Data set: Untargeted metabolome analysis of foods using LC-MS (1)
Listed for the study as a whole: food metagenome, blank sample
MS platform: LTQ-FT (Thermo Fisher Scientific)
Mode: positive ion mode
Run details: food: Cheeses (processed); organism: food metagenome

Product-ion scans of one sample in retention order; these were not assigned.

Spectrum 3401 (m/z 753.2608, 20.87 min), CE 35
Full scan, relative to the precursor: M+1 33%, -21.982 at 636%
[463.3171 ... 10, 491.3756 ... 25, 576.3764 ... 27, 592.4614 ... 36, 620.3389 ... 100, 621.4814 ... 10, 638.4354 ... 75, 709.5031 ... 18, 735.3211 ... 48, 736.3399 ... 27]

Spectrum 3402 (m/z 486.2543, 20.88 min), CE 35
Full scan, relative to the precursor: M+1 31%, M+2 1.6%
[241.0594 ... 16, 258.1374 ... 88, 259.1804 ... 88, 260.1532 ... 16, 276.1565 ... 52, 277.2119 ... 13, 339.2545 ... 14, 373.2066 ... 100, 374.2780 ... 48, 468.2895 ... 13]

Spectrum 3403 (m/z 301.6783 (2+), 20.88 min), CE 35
[132.0555 ... 5, 228.3223 ... 2, 261.1138 ... 6, 270.2527 ... 3, 278.6363 ... 9, 284.1345 ... 10, 292.9093 ... 100, 375.1500 ... 4, 471.3154 ... 42, 585.3726 ... 4]

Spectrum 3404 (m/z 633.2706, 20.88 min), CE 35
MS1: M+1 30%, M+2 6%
[374.1608 ... 21, 406.1798 ... 24, 441.0804 ... 21, 469.1508 ... 51, 470.3127 ... 59, 485.3372 ... 45, 487.1538 ... 100, 488.2770 ... 71, 615.2090 ... 63, 616.2428 ... 59]

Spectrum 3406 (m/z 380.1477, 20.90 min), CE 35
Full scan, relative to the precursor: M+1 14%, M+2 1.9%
[148.0446 ... 3, 157.0862 ... 7, 205.1182 ... 22, 232.9687 ... 100, 362.1876 ... 3]

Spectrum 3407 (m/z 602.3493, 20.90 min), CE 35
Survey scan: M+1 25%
[243.9298 ... 45, 325.1580 ... 48, 343.3423 ... 61, 436.3506 ... 66, 453.2423 ... 39, 454.1753 ... 69, 471.3492 ... 100, 566.2985 ... 37, 584.3290 ... 52, 585.5096 ... 81]

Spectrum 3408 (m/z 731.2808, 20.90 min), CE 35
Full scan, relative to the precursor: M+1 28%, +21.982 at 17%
[452.3172 ... 4, 470.2178 ... 6, 580.3704 ... 19, 581.2475 ... 50, 582.3622 ... 20, 598.4012 ... 26, 599.2217 ... 100, 600.2272 ... 32, 714.3533 ... 17, 715.4328 ... 8]

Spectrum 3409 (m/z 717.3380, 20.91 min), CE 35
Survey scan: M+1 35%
[376.1984 ... 14, 438.1476 ... 11, 472.0505 ... 22, 489.3060 ... 44, 567.4018 ... 100, 568.4689 ... 17, 585.3965 ... 89, 682.2347 ... 24, 699.4833 ... 23, 700.4033 ... 60]

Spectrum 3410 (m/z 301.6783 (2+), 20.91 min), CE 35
[228.1245 ... 4, 261.1222 ... 3, 270.1913 ... 5, 278.7359 ... 8, 283.9786 ... 18, 292.9088 ... 100, 357.1052 ... 3, 375.2563 ... 5, 471.3458 ... 53, 585.3357 ... 3]

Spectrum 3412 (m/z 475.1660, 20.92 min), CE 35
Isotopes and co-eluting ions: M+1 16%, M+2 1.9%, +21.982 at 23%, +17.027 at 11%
[213.0787 ... 9, 245.0771 ... 18, 262.1323 ... 21, 263.1180 ... 17, 324.0963 ... 21, 327.1669 ... 5, 342.0283 ... 100, 439.2777 ... 4, 457.1016 ... 40]

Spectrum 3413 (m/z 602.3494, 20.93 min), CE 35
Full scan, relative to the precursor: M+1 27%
[244.1334 ... 54, 343.1649 ... 36, 357.1902 ... 46, 375.2689 ... 40, 436.2563 ... 39, 453.3477 ... 80, 454.2957 ... 53, 471.3889 ... 63, 584.4388 ... 90, 585.4949 ... 100]

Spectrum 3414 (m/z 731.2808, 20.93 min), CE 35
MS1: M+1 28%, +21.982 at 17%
[469.2537 ... 5, 470.1125 ... 8, 580.4464 ... 21, 581.2423 ... 50, 582.3061 ... 24, 598.2106 ... 29, 599.1741 ... 100, 600.2798 ... 34, 714.3949 ... 18, 715.5002 ... 11]

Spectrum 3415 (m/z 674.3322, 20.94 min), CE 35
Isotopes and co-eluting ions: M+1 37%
[258.2650 ... 16, 327.1930 ... 11, 355.1830 ... 10, 426.2978 ... 5, 436.3016 ... 5, 454.3394 ... 20, 455.3074 ... 5, 472.3145 ... 100, 569.4135 ... 4, 656.4332 ... 19]

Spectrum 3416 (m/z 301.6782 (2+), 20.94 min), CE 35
[132.0333 ... 3, 228.1714 ... 4, 270.0561 ... 4, 278.5754 ... 9, 283.5579 ... 5, 284.2634 ... 5, 292.9200 ... 100, 375.1779 ... 7, 471.3151 ... 44, 585.5206 ... 2]

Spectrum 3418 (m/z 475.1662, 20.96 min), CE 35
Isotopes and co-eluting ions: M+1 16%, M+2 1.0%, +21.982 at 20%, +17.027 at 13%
[213.0549 ... 5, 245.1305 ... 13, 262.1164 ... 17, 263.1367 ... 15, 295.7088 ... 4, 324.0728 ... 17, 327.3492 ... 4, 342.0446 ... 100, 456.4102 ... 5, 457.1757 ... 41]

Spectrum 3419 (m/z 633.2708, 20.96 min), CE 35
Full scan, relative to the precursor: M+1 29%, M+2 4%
[243.1230 ... 12, 356.1055 ... 21, 374.0792 ... 19, 423.2036 ... 14, 441.0792 ... 17, 451.0872 ... 21, 469.1857 ... 88, 487.2048 ... 100, 597.2572 ... 11, 615.1940 ... 67]

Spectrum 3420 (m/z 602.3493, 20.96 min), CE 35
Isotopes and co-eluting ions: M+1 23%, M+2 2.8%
[244.1213 ... 46, 325.2481 ... 34, 375.2488 ... 39, 436.2870 ... 36, 453.2227 ... 43, 454.3134 ... 55, 471.3824 ... 83, 474.3497 ... 27, 584.4221 ... 100, 585.3813 ... 96]

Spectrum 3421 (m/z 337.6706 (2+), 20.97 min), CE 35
[203.1313 ... 3, 285.1455 ... 4, 328.7332 ... 100, 472.2780 ... 11]

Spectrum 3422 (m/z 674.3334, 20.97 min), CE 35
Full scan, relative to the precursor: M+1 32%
[258.0391 ... 18, 327.1917 ... 5, 344.0383 ... 5, 355.1016 ... 8, 357.2352 ... 4, 426.3563 ... 6, 436.4354 ... 10, 454.2865 ... 29, 472.4086 ... 100, 656.4177 ... 21]

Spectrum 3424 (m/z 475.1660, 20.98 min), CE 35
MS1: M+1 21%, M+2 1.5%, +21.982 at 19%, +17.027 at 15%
[213.0087 ... 8, 245.0362 ... 17, 262.1021 ... 20, 263.1114 ... 16, 324.0651 ... 19, 327.2159 ... 6, 342.1032 ... 100, 439.2819 ... 6, 456.5396 ... 7, 457.2117 ... 35]

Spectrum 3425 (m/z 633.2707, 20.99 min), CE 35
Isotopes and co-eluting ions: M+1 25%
[260.2665 ... 14, 356.1331 ... 16, 374.0872 ... 17, 423.2294 ... 13, 441.0958 ... 13, 451.1199 ... 17, 459.2064 ... 13, 469.2349 ... 71, 487.1458 ... 100, 615.2139 ... 58]

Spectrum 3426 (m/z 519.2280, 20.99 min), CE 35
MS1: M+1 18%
[225.0233 ... 28, 241.1841 ... 12, 243.1343 ... 7, 259.0247 ... 81, 277.1387 ... 62, 354.1100 ... 100, 372.1456 ... 47, 465.2014 ... 7, 483.1616 ... 20, 501.1840 ... 62]

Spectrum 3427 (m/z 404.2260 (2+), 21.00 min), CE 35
[244.1737 ... 92, 386.8457 ... 16, 394.3162 ... 15, 395.6923 ... 49, 542.3436 ... 11, 546.4218 ... 15, 547.4174 ... 40, 564.4013 ... 100, 565.4089 ... 25, 661.5302 ... 12]

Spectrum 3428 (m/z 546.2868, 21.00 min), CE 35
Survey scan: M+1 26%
[269.1072 ... 13, 286.2745 ... 7, 371.2961 ... 12, 382.3999 ... 14, 399.3355 ... 36, 400.3215 ... 13, 417.4578 ... 23, 528.4153 ... 19, 529.3442 ... 100, 530.4366 ... 8]

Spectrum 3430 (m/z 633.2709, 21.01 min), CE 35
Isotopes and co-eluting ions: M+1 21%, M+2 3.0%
[260.1502 ... 10, 356.1703 ... 11, 374.1736 ... 20, 423.2217 ... 19, 440.9896 ... 12, 451.1636 ... 28, 469.1213 ... 66, 487.2393 ... 100, 597.1772 ... 10, 615.3242 ... 59]

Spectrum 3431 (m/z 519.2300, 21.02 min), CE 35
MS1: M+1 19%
[224.9939 ... 38, 241.0065 ... 30, 259.1721 ... 95, 277.0406 ... 100, 326.1566 ... 9, 354.1376 ... 98, 372.2427 ... 61, 465.2866 ... 6, 483.2028 ... 38, 501.2635 ... 71]

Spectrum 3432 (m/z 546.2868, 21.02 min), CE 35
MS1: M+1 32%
[241.2078 ... 7, 269.1301 ... 13, 286.2327 ... 10, 371.2635 ... 11, 382.2454 ... 13, 399.2598 ... 28, 417.3179 ... 21, 528.3306 ... 21, 529.4048 ... 100, 530.3708 ... 6]

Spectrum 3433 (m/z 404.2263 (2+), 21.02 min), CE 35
[244.1503 ... 83, 266.2142 ... 11, 331.2932 ... 15, 386.9847 ... 21, 394.2784 ... 12, 395.6703 ... 33, 547.4888 ... 41, 564.4222 ... 100, 565.5437 ... 20, 661.5109 ... 14]

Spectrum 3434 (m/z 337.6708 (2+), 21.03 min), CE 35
[203.1134 ... 3, 285.0833 ... 3, 328.7294 ... 100, 472.4112 ... 11]

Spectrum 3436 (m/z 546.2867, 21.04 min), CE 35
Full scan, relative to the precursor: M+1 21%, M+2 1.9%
[241.1254 ... 9, 269.2205 ... 14, 286.1669 ... 11, 371.3082 ... 14, 382.3574 ... 14, 399.3181 ... 23, 417.3602 ... 23, 527.3357 ... 6, 528.5519 ... 31, 529.3566 ... 100]

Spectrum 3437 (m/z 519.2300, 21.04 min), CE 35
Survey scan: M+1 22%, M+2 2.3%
[197.1648 ... 7, 225.0217 ... 37, 241.0405 ... 23, 243.1170 ... 6, 259.2169 ... 87, 277.1406 ... 54, 354.1313 ... 100, 372.2675 ... 44, 483.1609 ... 23, 501.1855 ... 56]

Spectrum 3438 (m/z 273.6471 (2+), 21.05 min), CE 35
[130.0362 ... 7, 148.0303 ... 18, 250.6523 ... 5, 255.6239 ... 2, 261.2498 ... 8, 264.6228 ... 56, 286.1517 ... 13, 354.1530 ... 2, 399.2542 ... 100]

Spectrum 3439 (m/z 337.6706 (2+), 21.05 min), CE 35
[203.1452 ... 3, 285.0629 ... 4, 328.7435 ... 100, 472.2610 ... 14]

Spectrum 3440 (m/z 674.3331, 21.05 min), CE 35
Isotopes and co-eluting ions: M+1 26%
[258.2303 ... 21, 327.1377 ... 6, 355.1368 ... 11, 373.1431 ... 5, 426.2040 ... 9, 436.3443 ... 6, 454.3179 ... 26, 455.3631 ... 4, 472.2977 ... 100, 656.4648 ... 15]

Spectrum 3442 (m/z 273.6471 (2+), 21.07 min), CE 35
[130.0455 ... 8, 148.0663 ... 16, 250.6091 ... 5, 255.4625 ... 2, 261.1382 ... 7, 264.5630 ... 59, 286.1552 ... 14, 399.2816 ... 100]

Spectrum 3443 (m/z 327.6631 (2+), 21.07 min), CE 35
[309.9937 ... 8, 318.6904 ... 100, 419.3466 ... 4]

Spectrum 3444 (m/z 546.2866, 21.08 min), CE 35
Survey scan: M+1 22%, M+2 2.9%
[269.1130 ... 16, 286.2301 ... 12, 371.3943 ... 10, 382.2517 ... 10, 399.2700 ... 28, 400.3701 ... 16, 417.4457 ... 20, 528.2806 ... 18, 529.3665 ... 100, 530.4207 ... 35]

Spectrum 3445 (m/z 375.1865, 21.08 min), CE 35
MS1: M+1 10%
[183.2256 ... 2, 200.1695 ... 3, 211.0852 ... 11, 228.0507 ... 100, 242.0937 ... 4, 262.0649 ... 13, 340.2456 ... 19, 357.1718 ... 31, 358.2012 ... 72, 365.8066 ... 5]

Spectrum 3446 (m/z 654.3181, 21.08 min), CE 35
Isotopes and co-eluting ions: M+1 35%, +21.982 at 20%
[355.2454 ... 3, 419.3743 ... 5, 437.2054 ... 3, 490.3595 ... 9, 508.3905 ... 15, 525.3134 ... 5, 618.4551 ... 3, 636.3874 ... 100, 637.4256 ... 2]

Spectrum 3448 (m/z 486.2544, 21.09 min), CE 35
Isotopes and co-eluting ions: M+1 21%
[211.1465 ... 9, 241.0744 ... 19, 258.0889 ... 83, 259.1704 ... 57, 276.1646 ... 39, 339.2517 ... 17, 373.2206 ... 100, 399.0576 ... 24, 468.2553 ... 20, 469.2422 ... 4]

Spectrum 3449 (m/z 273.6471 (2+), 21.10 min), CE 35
[129.9775 ... 6, 147.9703 ... 18, 250.5681 ... 4, 261.1935 ... 8, 264.5988 ... 53, 286.1211 ... 14, 399.2833 ... 100]

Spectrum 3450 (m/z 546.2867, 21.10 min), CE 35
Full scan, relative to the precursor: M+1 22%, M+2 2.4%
[269.2427 ... 12, 286.1732 ... 10, 371.2918 ... 13, 382.3036 ... 11, 399.2622 ... 27, 400.3542 ... 11, 417.3255 ... 19, 528.5045 ... 21, 529.4092 ... 100, 530.3546 ... 34]

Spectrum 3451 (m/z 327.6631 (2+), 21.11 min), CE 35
[218.1817 ... 3, 309.9448 ... 10, 318.6891 ... 100, 419.2262 ... 5]

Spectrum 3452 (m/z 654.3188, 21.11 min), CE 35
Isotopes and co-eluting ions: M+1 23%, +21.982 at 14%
[355.2773 ... 2, 419.2346 ... 5, 437.3206 ... 4, 490.2865 ... 11, 508.3531 ... 17, 525.3921 ... 5, 618.3055 ... 3, 636.4138 ... 100]

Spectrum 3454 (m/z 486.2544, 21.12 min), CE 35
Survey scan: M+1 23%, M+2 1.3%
[211.0721 ... 11, 241.1533 ... 14, 258.1218 ... 87, 259.1833 ... 62, 276.1480 ... 42, 339.2759 ... 15, 373.2568 ... 100, 398.9821 ... 24, 468.4423 ... 16, 469.3397 ... 7]

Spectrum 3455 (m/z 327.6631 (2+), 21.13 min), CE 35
[309.8915 ... 8, 318.6805 ... 100, 419.1939 ... 4]

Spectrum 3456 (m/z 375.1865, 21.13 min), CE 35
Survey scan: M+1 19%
[183.1990 ... 2, 200.0089 ... 3, 211.0512 ... 10, 228.0155 ... 100, 229.1415 ... 2, 262.1541 ... 14, 340.1146 ... 18, 357.2545 ... 30, 358.1387 ... 68]

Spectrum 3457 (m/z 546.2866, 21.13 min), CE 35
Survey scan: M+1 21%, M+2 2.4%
[269.0767 ... 15, 286.2639 ... 11, 371.3109 ... 12, 382.2724 ... 11, 399.3051 ... 31, 400.3049 ... 14, 417.3137 ... 18, 528.5909 ... 33, 529.4217 ... 100, 530.3636 ... 39]

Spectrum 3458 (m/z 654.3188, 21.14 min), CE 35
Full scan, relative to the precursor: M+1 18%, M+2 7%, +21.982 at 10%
[355.2070 ... 5, 419.2311 ... 4, 437.2555 ... 4, 490.3307 ... 10, 508.3605 ... 16, 525.2967 ... 6, 618.3638 ... 2, 619.3672 ... 3, 636.4233 ... 100, 637.3134 ... 2]

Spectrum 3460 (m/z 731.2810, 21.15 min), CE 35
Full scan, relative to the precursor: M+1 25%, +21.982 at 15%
[368.1394 ... 3, 451.2571 ... 5, 469.2703 ... 6, 580.2548 ... 63, 598.2647 ... 100, 713.3047 ... 18]

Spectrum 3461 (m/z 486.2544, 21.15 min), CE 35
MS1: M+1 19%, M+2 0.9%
[211.0271 ... 12, 226.1247 ... 6, 241.0300 ... 21, 258.0994 ... 68, 259.1377 ... 53, 276.1241 ... 36, 339.2959 ... 11, 373.2167 ... 100, 398.8923 ... 23, 468.2887 ... 17]

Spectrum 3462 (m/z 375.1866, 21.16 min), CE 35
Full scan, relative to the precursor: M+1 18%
[183.0224 ... 2, 200.1478 ... 4, 210.9950 ... 10, 226.2776 ... 2, 228.0554 ... 100, 262.1692 ... 19, 340.1151 ... 19, 357.2440 ... 33, 358.2199 ... 71]

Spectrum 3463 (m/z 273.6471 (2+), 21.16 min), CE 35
[129.9983 ... 6, 147.9890 ... 16, 250.7277 ... 5, 261.2000 ... 7, 264.6817 ... 56, 286.2919 ... 16, 399.3017 ... 100, 400.2679 ... 11]

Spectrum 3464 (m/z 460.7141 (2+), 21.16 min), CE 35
[276.1744 ... 3, 362.1026 ... 3, 403.2306 ... 3, 411.9532 ... 100, 444.2228 ... 3]

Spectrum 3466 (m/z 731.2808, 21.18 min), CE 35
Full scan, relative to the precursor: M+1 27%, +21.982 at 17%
[368.1699 ... 2, 469.2231 ... 4, 492.2838 ... 2, 554.1424 ... 2, 580.2003 ... 86, 598.2194 ... 100, 695.3956 ... 4, 707.6208 ... 2, 713.3325 ... 12]

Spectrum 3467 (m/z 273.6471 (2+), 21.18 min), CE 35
[129.9677 ... 6, 148.0510 ... 17, 250.8090 ... 5, 261.2845 ... 8, 264.6746 ... 58, 265.8777 ... 3, 286.1855 ... 16, 399.3104 ... 100, 400.3937 ... 16]

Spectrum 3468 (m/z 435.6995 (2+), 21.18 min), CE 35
[312.7306 ... 17, 327.7682 ... 75, 336.6156 ... 15, 345.6868 ... 100, 408.6653 ... 12, 417.6959 ... 22, 426.6454 ... 30, 530.9431 ... 13, 537.9300 ... 7, 546.3878 ... 8]

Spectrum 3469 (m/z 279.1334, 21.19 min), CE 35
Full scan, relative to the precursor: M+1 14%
[116.0155 ... 42, 135.9487 ... 26, 147.0220 ... 5, 150.0366 ... 7, 205.0184 ... 3, 234.2118 ... 4, 261.1181 ... 8, 262.1001 ... 100, 269.8592 ... 3]

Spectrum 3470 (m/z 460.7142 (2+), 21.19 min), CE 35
[362.1450 ... 3, 411.9818 ... 100, 452.2917 ... 2, 774.4147 ... 2]

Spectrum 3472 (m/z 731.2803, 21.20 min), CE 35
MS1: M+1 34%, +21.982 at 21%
[451.2139 ... 4, 469.2003 ... 9, 580.2079 ... 66, 598.2435 ... 100, 695.3203 ... 2, 713.2632 ... 21]

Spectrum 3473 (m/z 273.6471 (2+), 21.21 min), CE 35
[130.0249 ... 6, 148.0080 ... 18, 250.7031 ... 5, 261.2112 ... 9, 264.6838 ... 64, 286.1857 ... 15, 399.3002 ... 100, 400.2509 ... 14]

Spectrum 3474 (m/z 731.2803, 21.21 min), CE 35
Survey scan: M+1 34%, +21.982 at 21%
[451.3641 ... 7, 469.2092 ... 10, 470.2872 ... 10, 555.3237 ... 5, 580.1548 ... 43, 581.3232 ... 53, 598.1794 ... 100, 599.2048 ... 63, 713.3279 ... 11, 714.3415 ... 19]

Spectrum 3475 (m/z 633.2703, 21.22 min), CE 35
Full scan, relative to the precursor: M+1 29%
[356.6632 ... 21, 441.1594 ... 22, 469.1022 ... 24, 470.2267 ... 61, 485.4791 ... 73, 487.0747 ... 31, 488.3144 ... 100, 519.4250 ... 34, 616.4113 ... 48, 617.5550 ... 23]

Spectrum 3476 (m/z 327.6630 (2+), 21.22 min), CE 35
[309.9770 ... 7, 318.9113 ... 100, 419.2454 ... 3]

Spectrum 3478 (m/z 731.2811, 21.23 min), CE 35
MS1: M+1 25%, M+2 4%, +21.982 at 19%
[368.2208 ... 5, 451.2556 ... 6, 469.1465 ... 5, 470.2602 ... 3, 580.2410 ... 66, 581.2969 ... 33, 598.2015 ... 100, 599.3173 ... 49, 713.2853 ... 16, 714.3738 ... 12]

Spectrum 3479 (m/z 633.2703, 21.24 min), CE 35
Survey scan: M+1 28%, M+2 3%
[260.2715 ... 41, 374.1417 ... 33, 469.2603 ... 99, 470.1725 ... 99, 485.2485 ... 51, 487.0733 ... 58, 488.2134 ... 100, 519.3469 ... 44, 616.1564 ... 56, 617.3564 ... 33]

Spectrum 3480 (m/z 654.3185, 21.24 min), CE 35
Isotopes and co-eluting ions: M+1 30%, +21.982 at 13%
[355.2598 ... 4, 437.3688 ... 5, 490.3122 ... 9, 491.2991 ... 7, 508.3409 ... 12, 509.4422 ... 19, 526.2952 ... 7, 636.3947 ... 89, 637.3735 ... 100, 638.3183 ... 5]

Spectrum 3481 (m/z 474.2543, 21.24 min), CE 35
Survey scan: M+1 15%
[226.1155 ... 8, 227.0263 ... 4, 228.0588 ... 7, 245.0948 ... 25, 262.1649 ... 100, 327.2984 ... 23, 342.1018 ... 6, 343.2694 ... 6, 456.2570 ... 19, 457.2128 ... 38]

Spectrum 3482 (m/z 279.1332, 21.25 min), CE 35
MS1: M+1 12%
[116.0070 ... 29, 135.9898 ... 24, 147.0651 ... 4, 150.1410 ... 4, 205.0881 ... 2, 234.1913 ... 4, 242.8887 ... 3, 261.0090 ... 13, 262.1589 ... 100]

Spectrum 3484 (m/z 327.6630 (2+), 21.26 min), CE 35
[310.0125 ... 9, 318.8035 ... 100, 419.2576 ... 4, 490.2816 ... 2]

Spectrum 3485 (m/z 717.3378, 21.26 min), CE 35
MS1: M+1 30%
[357.2328 ... 22, 438.1934 ... 14, 472.1008 ... 37, 489.3915 ... 66, 567.4034 ... 100, 568.4021 ... 43, 585.3647 ... 98, 682.4502 ... 30, 699.4137 ... 46, 700.3264 ... 47]

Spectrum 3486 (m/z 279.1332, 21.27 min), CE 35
[115.9530 ... 37, 136.0226 ... 28, 147.0183 ... 3, 150.0069 ... 4, 204.8077 ... 2, 234.1154 ... 2, 256.0506 ... 3, 261.0732 ... 14, 262.0830 ... 100, 270.8528 ... 2]

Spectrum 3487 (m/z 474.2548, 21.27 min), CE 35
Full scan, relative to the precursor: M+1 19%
[227.9490 ... 8, 245.0266 ... 20, 246.2555 ... 5, 262.1379 ... 100, 327.1470 ... 21, 341.9869 ... 6, 343.0613 ... 5, 429.1853 ... 7, 456.3130 ... 27, 457.1802 ... 33]

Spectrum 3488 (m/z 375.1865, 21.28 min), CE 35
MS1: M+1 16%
[150.0322 ... 10, 212.1419 ... 7, 228.0706 ... 60, 229.0789 ... 60, 262.0758 ... 9, 263.2111 ... 10, 341.1481 ... 21, 358.0710 ... 100, 359.1258 ... 57, 367.3618 ... 5]

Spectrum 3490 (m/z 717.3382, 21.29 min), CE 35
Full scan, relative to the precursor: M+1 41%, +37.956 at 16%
[376.3090 ... 12, 456.4446 ... 10, 472.2787 ... 8, 489.3376 ... 39, 567.3406 ... 100, 568.2902 ... 26, 585.3317 ... 94, 682.4991 ... 14, 699.3681 ... 23, 700.4708 ... 46]

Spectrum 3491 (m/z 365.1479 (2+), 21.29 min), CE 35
[188.0688 ... 5, 215.9894 ... 51, 347.1400 ... 100, 348.1870 ... 15]

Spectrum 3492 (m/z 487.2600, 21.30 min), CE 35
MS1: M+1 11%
[210.9669 ... 12, 241.1030 ... 20, 258.0888 ... 87, 259.0991 ... 77, 276.1169 ... 45, 339.2795 ... 14, 373.2181 ... 100, 374.3104 ... 29, 468.2061 ... 16, 469.2385 ... 14]

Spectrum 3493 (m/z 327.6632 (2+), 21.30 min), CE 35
[310.0453 ... 7, 318.8463 ... 100, 419.2486 ... 3]

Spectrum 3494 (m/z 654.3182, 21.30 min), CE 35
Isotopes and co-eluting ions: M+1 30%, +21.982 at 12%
[355.2061 ... 5, 411.3762 ... 4, 490.2847 ... 7, 491.3277 ... 5, 508.3156 ... 13, 509.4155 ... 15, 525.3716 ... 5, 526.3695 ... 5, 636.4030 ... 59, 637.4698 ... 100]

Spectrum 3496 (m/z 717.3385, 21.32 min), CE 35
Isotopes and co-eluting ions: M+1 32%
[376.2578 ... 9, 472.3685 ... 11, 489.2976 ... 41, 567.3870 ... 100, 568.3084 ... 42, 585.3665 ... 95, 681.5214 ... 12, 682.3665 ... 31, 699.2625 ... 30, 700.4417 ... 35]

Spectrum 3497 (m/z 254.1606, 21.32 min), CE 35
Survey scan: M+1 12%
[194.1036 ... 62, 195.0739 ... 100, 212.1278 ... 5, 220.1086 ... 3, 237.0776 ... 56]

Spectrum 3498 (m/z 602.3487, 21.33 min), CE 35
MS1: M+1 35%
[244.1711 ... 53, 343.1096 ... 39, 375.3795 ... 37, 453.3525 ... 46, 454.3088 ... 58, 471.3701 ... 60, 489.3923 ... 60, 556.5188 ... 36, 584.3738 ... 100, 585.4723 ... 85]

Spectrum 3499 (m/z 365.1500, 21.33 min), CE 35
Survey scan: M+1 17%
[187.9570 ... 7, 216.0721 ... 58, 347.1577 ... 100, 348.2499 ... 11]

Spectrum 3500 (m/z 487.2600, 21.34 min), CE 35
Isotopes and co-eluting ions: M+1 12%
[241.0494 ... 23, 258.1693 ... 84, 259.1040 ... 95, 260.1228 ... 13, 276.0252 ... 36, 373.1481 ... 100, 374.1753 ... 52, 399.3545 ... 21, 468.3553 ... 18, 469.2332 ... 18]

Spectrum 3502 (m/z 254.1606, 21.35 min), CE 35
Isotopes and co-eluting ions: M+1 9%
[194.1587 ... 76, 195.0647 ... 100, 212.1692 ... 4, 220.0879 ... 4, 237.0724 ... 59]

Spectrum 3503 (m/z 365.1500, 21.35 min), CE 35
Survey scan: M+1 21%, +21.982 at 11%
[188.0985 ... 9, 216.0569 ... 57, 347.1721 ... 100, 348.2223 ... 9, 356.1107 ... 4]

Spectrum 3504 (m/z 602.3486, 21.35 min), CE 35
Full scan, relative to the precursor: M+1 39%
[244.0497 ... 33, 343.1380 ... 32, 375.3443 ... 36, 453.2255 ... 58, 454.3600 ... 71, 471.3559 ... 85, 489.4042 ... 39, 567.4013 ... 33, 584.4556 ... 100, 585.5004 ... 96]

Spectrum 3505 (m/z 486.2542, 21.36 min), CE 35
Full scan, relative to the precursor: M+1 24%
[241.1075 ... 18, 258.1046 ... 94, 259.0949 ... 100, 260.1205 ... 21, 276.1111 ... 44, 277.2831 ... 15, 339.2328 ... 15, 373.2213 ... 84, 374.2249 ... 47, 469.4061 ... 21]

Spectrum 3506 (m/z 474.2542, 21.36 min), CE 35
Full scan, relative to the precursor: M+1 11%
[213.2711 ... 5, 244.3027 ... 10, 245.1533 ... 16, 246.2314 ... 8, 262.1850 ... 100, 327.2219 ... 28, 342.1349 ... 7, 439.4298 ... 4, 456.2854 ... 18, 457.2837 ... 29]

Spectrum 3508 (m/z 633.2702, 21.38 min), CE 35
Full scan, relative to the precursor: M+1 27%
[374.2303 ... 18, 423.2048 ... 9, 440.9640 ... 13, 451.0880 ... 17, 459.0904 ... 11, 469.0573 ... 85, 487.1759 ... 100, 597.3568 ... 16, 615.2811 ... 67, 616.3691 ... 8]

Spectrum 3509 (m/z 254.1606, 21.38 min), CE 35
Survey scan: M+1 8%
[194.0751 ... 63, 195.0944 ... 100, 212.1157 ... 6, 220.1956 ... 4, 237.1964 ... 54]

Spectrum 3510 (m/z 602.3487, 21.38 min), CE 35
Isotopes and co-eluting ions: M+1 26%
[215.9712 ... 46, 243.7795 ... 46, 375.2859 ... 47, 435.9296 ... 48, 453.2368 ... 79, 454.3692 ... 45, 471.4110 ... 73, 567.5646 ... 38, 584.7614 ... 81, 585.5864 ... 100]

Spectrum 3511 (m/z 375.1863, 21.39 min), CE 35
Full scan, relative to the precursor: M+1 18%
[150.0339 ... 16, 211.0893 ... 6, 212.1420 ... 7, 228.0403 ... 55, 229.0565 ... 84, 261.7518 ... 6, 263.1083 ... 8, 341.0966 ... 20, 358.0761 ... 100, 359.1759 ... 89]

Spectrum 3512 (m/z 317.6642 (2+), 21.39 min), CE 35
[201.0331 ... 31, 229.0351 ... 61, 294.5598 ... 16, 299.1688 ... 11, 300.2393 ... 5, 308.1705 ... 56, 308.8473 ... 36, 406.3726 ... 100, 468.8597 ... 8, 485.4245 ... 15]

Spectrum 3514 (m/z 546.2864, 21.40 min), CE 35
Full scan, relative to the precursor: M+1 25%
[241.2207 ... 8, 269.1256 ... 19, 286.1926 ... 14, 371.2542 ... 15, 381.3294 ... 8, 382.2466 ... 16, 399.3057 ... 25, 417.3571 ... 22, 528.4807 ... 34, 529.3911 ... 100]

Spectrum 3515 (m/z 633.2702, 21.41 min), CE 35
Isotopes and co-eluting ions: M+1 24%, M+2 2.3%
[260.1266 ... 14, 356.0954 ... 10, 374.1556 ... 31, 423.1832 ... 14, 451.0989 ... 31, 459.4195 ... 12, 469.1631 ... 80, 487.0967 ... 100, 597.3078 ... 13, 615.3964 ... 60]

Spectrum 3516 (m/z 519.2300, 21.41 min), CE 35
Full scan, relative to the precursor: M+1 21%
[225.0725 ... 34, 241.1019 ... 21, 243.0903 ... 8, 259.1488 ... 78, 277.0786 ... 72, 326.0786 ... 8, 354.1982 ... 100, 372.2264 ... 49, 483.2136 ... 33, 501.1879 ... 57]

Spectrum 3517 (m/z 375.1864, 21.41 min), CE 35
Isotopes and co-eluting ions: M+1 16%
[150.0422 ... 16, 211.1462 ... 5, 212.1958 ... 7, 228.0117 ... 53, 229.0347 ... 78, 262.0417 ... 7, 263.1281 ... 9, 341.2802 ... 21, 358.0623 ... 100, 359.1694 ... 81]

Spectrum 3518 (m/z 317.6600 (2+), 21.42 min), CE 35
[201.1339 ... 31, 229.0015 ... 57, 294.8748 ... 13, 300.1298 ... 8, 302.6093 ... 9, 308.4300 ... 59, 309.2819 ... 12, 402.3836 ... 9, 406.2713 ... 100, 485.4244 ... 10]

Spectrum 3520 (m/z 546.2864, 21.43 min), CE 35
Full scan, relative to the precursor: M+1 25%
[241.1875 ... 10, 269.0794 ... 15, 286.2060 ... 11, 371.3045 ... 13, 382.3466 ... 10, 399.2740 ... 31, 417.4398 ... 21, 528.4188 ... 23, 529.3672 ... 100, 530.4615 ... 9]
